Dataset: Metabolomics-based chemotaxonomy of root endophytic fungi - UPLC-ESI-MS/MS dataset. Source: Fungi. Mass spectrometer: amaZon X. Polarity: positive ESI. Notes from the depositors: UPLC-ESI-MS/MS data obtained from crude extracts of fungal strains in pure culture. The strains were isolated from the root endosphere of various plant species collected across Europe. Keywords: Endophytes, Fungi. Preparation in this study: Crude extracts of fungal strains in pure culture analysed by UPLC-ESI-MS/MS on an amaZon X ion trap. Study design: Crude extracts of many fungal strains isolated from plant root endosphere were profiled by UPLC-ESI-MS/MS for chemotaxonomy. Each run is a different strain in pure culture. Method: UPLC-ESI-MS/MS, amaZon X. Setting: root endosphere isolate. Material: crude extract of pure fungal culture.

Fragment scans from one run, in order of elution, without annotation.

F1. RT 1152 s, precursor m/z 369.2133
351.225	587
349.236	999
345.793	640
333.178	733
324.192	549
323.175	835
321.116	640
269.152	894
265.135	783
245.182	539
243.135	740
229.179	730
204.903	553
175.017	581

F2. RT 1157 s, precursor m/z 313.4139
295.022	572
294.244	520
293.209	999
272.834	766
271.177	969
267.143	608
257.187	507
250.147	462
230.053	872
227.116	488
225.209	726
217.022	616
206.053	731
171.178	620

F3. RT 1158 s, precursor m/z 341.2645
324.178	312
323.175	999
321.211	370
293.882	469
285.116	336
277.098	460
269.231	368
265.145	678
231.099	362
229.170	386
217.163	685
215.184	475
175.022	359
137.049	356

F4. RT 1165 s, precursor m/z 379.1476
363.759	55
333.961	839
228.991	999
159.053	509
105.053	809
